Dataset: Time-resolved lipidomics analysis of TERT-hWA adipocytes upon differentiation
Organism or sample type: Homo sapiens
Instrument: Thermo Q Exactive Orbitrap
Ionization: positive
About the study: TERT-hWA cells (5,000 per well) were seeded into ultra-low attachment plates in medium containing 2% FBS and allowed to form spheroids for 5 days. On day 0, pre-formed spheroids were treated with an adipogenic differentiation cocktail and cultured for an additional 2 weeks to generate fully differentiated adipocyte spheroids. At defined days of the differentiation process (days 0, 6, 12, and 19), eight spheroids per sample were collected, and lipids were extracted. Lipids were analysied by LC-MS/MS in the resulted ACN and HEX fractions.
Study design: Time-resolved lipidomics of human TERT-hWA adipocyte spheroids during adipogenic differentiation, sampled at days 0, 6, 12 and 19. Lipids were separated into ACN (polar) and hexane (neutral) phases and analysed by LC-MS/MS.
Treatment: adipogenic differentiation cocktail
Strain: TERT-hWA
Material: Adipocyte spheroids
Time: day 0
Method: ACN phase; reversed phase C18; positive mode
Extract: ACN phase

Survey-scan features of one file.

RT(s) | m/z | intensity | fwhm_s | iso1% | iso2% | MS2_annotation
46 | 352.8975 | 1.4e7 | 8 | - | - |
46 | 342.8688 | 1.2e7 | 8 | - | - |
46 | 410.8563 | 1.0e7 | 8 | - | - |
46 | 402.8245 | 9.6e6 | 8 | - | - |
46 | 400.8275 | 9.4e6 | 8 | - | - |
46 | 334.8369 | 9.0e6 | 8 | - | - |
46 | 420.8852 | 9.0e6 | 8 | - | - |
46 | 332.8399 | 8.8e6 | 8 | - | - |
46 | 284.9102 | 8.8e6 | 8 | - | - |
46 | 274.8814 | 8.5e6 | 8 | - | - |
46 | 344.8657 | 8.1e6 | 8 | - | - |
46 | 261.1310 | 7.6e6 | 8 | 9 | - |
46 | 362.9264 | 7.1e6 | 8 | - | - |
46 | 294.9391 | 6.9e6 | 8 | - | - |
46 | 412.8533 | 6.6e6 | 10 | - | - |
46 | 478.8440 | 5.8e6 | 10 | - | - |
46 | 276.8785 | 5.1e6 | 8 | - | - |
46 | 354.8945 | 4.4e6 | 8 | - | - |
46 | 305.1572 | 4.3e6 | 8 | - | - |
46 | 488.8727 | 4.0e6 | 10 | - | - |
46 | 430.9141 | 4.0e6 | 10 | - | - |
46 | 480.8410 | 3.5e6 | 10 | - | - |
46 | 286.9072 | 3.2e6 | 8 | - | - |
46 | 546.8314 | 3.1e6 | 10 | - | - |
46 | 404.8215 | 2.7e6 | 10 | - | - |
46 | 422.8819 | 2.6e6 | 10 | - | - |
46 | 349.1833 | 1.9e6 | 8 | - | - |
46 | 548.8284 | 1.9e6 | 10 | - | - |
46 | 556.8603 | 1.9e6 | 10 | - | - |
46 | 614.8188 | 1.5e6 | 10 | - | - |
46 | 490.8694 | 1.4e6 | 10 | - | - |
46 | 498.9016 | 1.3e6 | 10 | - | - |
46 | 393.2096 | 1.3e6 | 8 | - | - |
46 | 437.2361 | 1.1e6 | 8 | - | - |
46 | 481.2624 | 9.1e5 | 8 | - | - |
46 | 525.2887 | 7.5e5 | 8 | - | - |
46 | 566.8887 | 6.3e5 | 10 | - | - |
46 | 558.8570 | 5.9e5 | 10 | - | - |
46 | 520.3330 | 5.7e5 | 10 | - | - |
46 | 310.2224 | 5.1e5 | 10 | - | - | C14H32NO6+
46 | 569.3147 | 4.2e5 | 8 | - | - |
46 | 564.3596 | 3.2e5 | 10 | - | - |
46 | 608.3860 | 3.1e5 | 10 | - | - |
46 | 292.2120 | 2.9e5 | 19 | - | - |
46 | 262.2014 | 2.6e5 | 8 | - | - |
46 | 634.8761 | 2.0e5 | 11 | - | - |
48 | 344.2280 | 1.1e6 | 10 | - | - |
48 | 300.2019 | 1.0e6 | 10 | - | - |
48 | 289.1260 | 9.8e5 | 8 | - | - |
48 | 432.2808 | 8.4e5 | 10 | 30 | - |
48 | 388.2543 | 7.8e5 | 10 | - | - |
48 | 256.1756 | 6.5e5 | 10 | - | - |
48 | 476.3070 | 5.5e5 | 10 | - | - |
48 | 357.0871 | 4.8e5 | 8 | - | - |
48 | 362.2416 | 4.7e5 | 8 | - | - |
48 | 283.1752 | 4.1e5 | 10 | - | - |
48 | 259.1156 | 4.1e5 | 10 | - | - |
48 | 407.2256 | 3.9e5 | 11 | - | - |
48 | 310.9129 | 3.7e5 | 10 | - | - |
48 | 378.9003 | 3.1e5 | 10 | - | - |
48 | 279.1771 | 3.1e5 | 10 | - | - |
48 | 453.3439 | 2.1e5 | 13 | - | - |
51 | 321.1311 | 4.5e6 | 8 | 18 | - |
51 | 273.1675 | 3.2e6 | 8 | 13 | - |
51 | 299.1492 | 2.4e6 | 8 | 15 | - | C15H23O6+
51 | 367.1325 | 1.3e6 | 8 | - | - |
51 | 316.1757 | 9.7e5 | 16 | - | - |
51 | 337.1049 | 9.2e5 | 8 | - | - |
51 | 257.1362 | 6.7e5 | 13 | - | - |
51 | 421.2414 | 6.5e5 | 8 | - | - |
51 | 301.1411 | 5.4e5 | 21 | 24 | 66 |
51 | 284.2070 | 5.2e5 | 16 | - | - |
51 | 344.2071 | 4.8e5 | 11 | - | - |
51 | 283.1519 | 4.4e5 | 11 | - | - |
51 | 416.2860 | 4.3e5 | 8 | - | - |
51 | 259.1518 | 3.7e5 | 13 | - | - |
51 | 335.1254 | 3.4e5 | 21 | - | - |
51 | 251.1257 | 3.1e5 | 13 | - | - |
51 | 264.1445 | 2.9e5 | 8 | - | - |
51 | 351.0995 | 2.5e5 | 24 | - | - |
51 | 255.1207 | 2.4e5 | 8 | - | - |
51 | 267.1446 | 2.2e5 | 13 | - | - |
51 | 457.2775 | 2.1e5 | 24 | - | - |
51 | 342.2489 | 1.9e5 | 8 | - | - |
51 | 253.1413 | 1.8e5 | 19 | - | - |
51 | 317.1148 | 1.8e5 | 14 | - | - |
54 | 267.1569 | 1.6e6 | 11 | - | - |
54 | 299.1104 | 1.4e6 | 11 | - | - |
54 | 269.1362 | 1.3e6 | 11 | - | - |
54 | 257.2226 | 1.3e6 | 8 | - | - |
54 | 251.1856 | 1.2e6 | 16 | 15 | - | C12H27O5+
54 | 255.1570 | 8.5e5 | 16 | - | - |
54 | 331.2093 | 7.9e5 | 8 | - | - |
54 | 285.1675 | 6.2e5 | 11 | - | - |
54 | 268.2121 | 4.9e5 | 16 | - | - |
54 | 302.1154 | 4.8e5 | 8 | - | - |
54 | 252.2172 | 4.0e5 | 8 | - | - |
54 | 315.1780 | 3.2e5 | 16 | - | - |
54 | 309.2274 | 3.2e5 | 16 | - | - |
54 | 384.2959 | 3.0e5 | 8 | - | - |
